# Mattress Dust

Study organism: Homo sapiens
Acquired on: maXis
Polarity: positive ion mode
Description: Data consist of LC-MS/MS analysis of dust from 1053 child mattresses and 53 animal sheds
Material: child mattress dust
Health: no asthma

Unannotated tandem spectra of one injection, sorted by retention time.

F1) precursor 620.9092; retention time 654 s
strong (>30%): 620.9106
medium (5-30%): 144.0764 166.0897 177.1107 188.1051
weak (<5%): 333.1867 377.2126 421.2389 485.3470 618.4672

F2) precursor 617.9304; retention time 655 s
strong (>30%): 102.0686 133.0861 144.0756 166.0893 177.1116 188.1008 210.1112 377.2138 419.2220 613.3370

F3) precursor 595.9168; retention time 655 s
strong (>30%): 133.0865 144.0771 166.0901 177.1114 333.1862 377.2107 421.2373
medium (5-30%): 419.2184 455.3375 569.3155

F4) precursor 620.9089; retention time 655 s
strong (>30%): 620.9094
medium (5-30%): 166.0879 177.1123 333.1833
weak (<5%): 144.0767 421.2374

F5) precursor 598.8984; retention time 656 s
strong (>30%): 598.8959
medium (5-30%): 133.0856 144.0748 177.1105
weak (<5%): 166.0872 188.1026 210.1101 377.2110 471.3398 596.2964

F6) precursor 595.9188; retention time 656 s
strong (>30%): 133.0867 144.0758 166.0891 177.1136 188.1011
medium (5-30%): 102.0682 333.1915 377.2117 421.2383 427.2998

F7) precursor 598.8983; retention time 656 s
strong (>30%): 598.8982
medium (5-30%): 133.0833 144.0772 177.1121 188.0999 221.1318
weak (<5%): 333.1842 377.2145 513.3683

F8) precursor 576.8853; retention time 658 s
strong (>30%): 576.8845
medium (5-30%): 144.0768 166.0893 221.1378 574.4325
weak (<5%): 133.0888 188.0976 377.2151

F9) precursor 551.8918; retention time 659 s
strong (>30%): 133.0871 144.0792 166.0895 177.1139 333.1830 377.2160 421.2414 525.2909
medium (5-30%): 102.0687 178.1133

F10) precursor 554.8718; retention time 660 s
strong (>30%): 554.8705
medium (5-30%): 133.0866 144.0789 166.0905 177.1108 377.2134 525.2825
weak (<5%): 375.2020 421.2277

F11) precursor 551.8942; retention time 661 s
strong (>30%): 133.0873 144.0781 166.0908 177.1120 377.2122
medium (5-30%): 221.1393 289.1588 331.1664 375.1927 421.2355

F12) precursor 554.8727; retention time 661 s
strong (>30%): 554.8722
medium (5-30%): 133.0860 144.0788 177.1086 525.2990

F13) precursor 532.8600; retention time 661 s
strong (>30%): 532.8578
medium (5-30%): 144.0771 166.0888 177.1095 188.1013 221.1368 377.2076 525.2958
weak (<5%): 133.0864 481.2640

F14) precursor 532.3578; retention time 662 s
strong (>30%): 532.3559
medium (5-30%): 133.0856 144.0765 166.0889 177.1092 377.2175 525.2818
weak (<5%): 333.1862 421.2411 481.2588

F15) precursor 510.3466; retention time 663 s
strong (>30%): 510.3439
medium (5-30%): 133.0856 177.1112 481.2617
weak (<5%): 144.0777 421.2474 508.5494

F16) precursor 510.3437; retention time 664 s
strong (>30%): 510.3438
medium (5-30%): 133.0856 144.0768
weak (<5%): 177.1121 377.2058 378.2199 413.2780 421.2411 481.2568 508.5434

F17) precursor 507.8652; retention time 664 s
strong (>30%): 133.0852 134.0899 144.0770 166.0876 177.1129 178.1133 188.1005 331.1765 377.2129 421.2413

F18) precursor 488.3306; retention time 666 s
strong (>30%): 488.3304
medium (5-30%): 144.0746 333.1794 377.2161 481.2590 485.3682
